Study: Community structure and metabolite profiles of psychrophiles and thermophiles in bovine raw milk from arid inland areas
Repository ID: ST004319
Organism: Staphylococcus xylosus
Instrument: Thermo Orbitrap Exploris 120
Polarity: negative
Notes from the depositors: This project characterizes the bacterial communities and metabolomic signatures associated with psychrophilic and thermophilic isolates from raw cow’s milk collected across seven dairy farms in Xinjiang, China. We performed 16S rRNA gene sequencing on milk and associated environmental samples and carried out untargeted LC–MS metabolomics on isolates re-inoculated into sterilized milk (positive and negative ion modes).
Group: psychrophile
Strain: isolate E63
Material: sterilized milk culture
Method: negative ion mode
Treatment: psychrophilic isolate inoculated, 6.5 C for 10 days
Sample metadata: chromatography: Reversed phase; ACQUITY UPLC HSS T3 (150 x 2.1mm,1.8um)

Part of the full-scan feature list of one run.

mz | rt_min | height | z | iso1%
408.2975 | 6.06 | 3.1e4 | - | -
237.9169 | 6.06 | 2.9e4 | - | -
140.9864 | 6.06 | 2.7e4 | - | -
831.1606 | 6.07 | 1.8e5 | 1 | 22
693.1061 | 6.07 | 4.7e4 | - | -
327.2548 | 6.07 | 4.3e4 | - | -
137.0247 | 6.07 | 4.1e4 | - | -
565.3490 | 6.07 | 3.8e4 | - | -
487.3438 | 6.07 | 3.2e4 | - | -
588.3292 | 6.07 | 2.7e4 | - | -
489.1312 | 6.07 | 2.6e4 | - | -
917.5280 | 6.07 | 2.5e4 | - | -
789.5493 | 6.07 | 2.5e4 | - | -
345.0412 | 6.07 | 1.3e5 | 1 | 37
634.1474 | 6.07 | 7.8e4 | - | -
931.0858 | 6.07 | 4.7e4 | - | -
607.1288 | 6.07 | 4.4e4 | - | -
856.6625 | 6.07 | 3.9e4 | - | -
689.0868 | 6.07 | 3.7e4 | - | -
532.1318 | 6.07 | 3.6e4 | - | -
249.1500 | 6.07 | 3.5e4 | - | -
805.6260 | 6.07 | 2.7e4 | - | -
255.0657 | 6.07 | 2.1e4 | - | -
803.0604 | 6.07 | 5.5e4 | - | -
263.0718 | 6.07 | 4.8e4 | - | -
565.3972 | 6.07 | 3.7e4 | - | -
267.1032 | 6.07 | 3.7e4 | - | -
255.1970 | 6.07 | 3.6e4 | - | -
717.0822 | 6.07 | 3.5e4 | - | -
207.0820 | 6.07 | 3.3e4 | - | -
481.1578 | 6.08 | 4.9e4 | - | -
283.0617 | 6.08 | 4.4e4 | - | -
673.4521 | 6.08 | 3.9e4 | - | -
404.1298 | 6.08 | 3.0e4 | - | -
375.2756 | 6.08 | 2.4e4 | - | -
783.3717 | 6.08 | 1.1e5 | 1 | 51
514.0720 | 6.08 | 9.8e4 | - | -
577.1846 | 6.08 | 4.1e4 | - | -
395.2662 | 6.08 | 4.0e4 | - | -
500.2795 | 6.08 | 3.7e4 | - | -
673.4251 | 6.08 | 3.4e4 | - | -
545.0787 | 6.08 | 3.2e4 | - | -
779.5651 | 6.08 | 2.8e4 | - | -
469.1085 | 6.09 | 1.3e5 | - | -
421.0465 | 6.09 | 4.9e4 | - | -
329.1095 | 6.09 | 3.7e4 | - | -
134.0475 | 6.09 | 3.3e4 | - | -
256.0728 | 6.09 | 2.9e4 | - | -
552.3111 | 6.09 | 2.5e4 | - | -
102.9323 | 6.09 | 7.0e4 | - | -
592.4681 | 6.09 | 6.7e4 | - | -
221.1551 | 6.09 | 4.1e4 | - | -
609.4238 | 6.09 | 4.1e4 | - | -
843.3386 | 6.09 | 4.0e4 | - | -
127.0152 | 6.09 | 3.0e4 | - | -
485.3284 | 6.10 | 5.6e4 | - | -
353.2160 | 6.10 | 3.7e4 | - | -
426.2011 | 6.10 | 3.6e4 | - | -
767.5459 | 6.10 | 3.5e4 | - | -
669.0874 | 6.10 | 3.3e4 | - | -
715.1312 | 6.10 | 3.2e4 | - | -
528.1828 | 6.10 | 2.9e4 | - | -
657.1236 | 6.10 | 2.8e4 | - | -
611.1623 | 6.10 | 2.7e4 | - | -
155.9943 | 6.10 | 2.6e4 | - | -
238.9132 | 6.10 | 9.5e4 | - | -
225.0926 | 6.10 | 4.3e4 | - | -
411.3851 | 6.10 | 4.1e4 | - | -
239.0675 | 6.10 | 3.6e4 | - | -
821.5690 | 6.10 | 3.6e4 | - | -
512.0748 | 6.11 | 1.4e5 | 1 | 39
753.5391 | 6.11 | 5.3e4 | - | -
895.1724 | 6.11 | 1.4e5 | - | -
698.4745 | 6.11 | 7.7e4 | - | -
667.1541 | 6.11 | 7.0e4 | - | -
679.1540 | 6.11 | 5.7e4 | - | -
355.1951 | 6.11 | 4.9e4 | - | -
912.1623 | 6.11 | 4.3e4 | - | -
473.2439 | 6.11 | 4.2e4 | - | -
516.1258 | 6.11 | 3.4e4 | - | -
778.4046 | 6.11 | 3.2e4 | - | -
651.0878 | 6.11 | 3.1e4 | - | -
419.0514 | 6.11 | 2.7e4 | - | -
681.4821 | 6.12 | 8.1e4 | - | -
784.1372 | 6.12 | 7.7e4 | - | -
540.0769 | 6.12 | 5.9e4 | - | -
517.2620 | 6.12 | 4.7e4 | - | -
820.5665 | 6.12 | 4.1e4 | - | -
415.2710 | 6.12 | 3.5e4 | - | -
589.2832 | 6.12 | 2.9e4 | - | -
325.1851 | 6.12 | 2.6e4 | - | -
723.3504 | 6.12 | 4.9e4 | - | -
527.0930 | 6.12 | 4.4e4 | - | -
757.1189 | 6.12 | 4.1e4 | - | -
671.1413 | 6.12 | 4.0e4 | - | -
721.6145 | 6.12 | 3.6e4 | - | -
309.2078 | 6.12 | 2.8e4 | - | -
571.1109 | 6.13 | 1.8e5 | - | -
495.1561 | 6.13 | 1.8e5 | 1 | 29
399.2759 | 6.13 | 2.8e4 | - | -
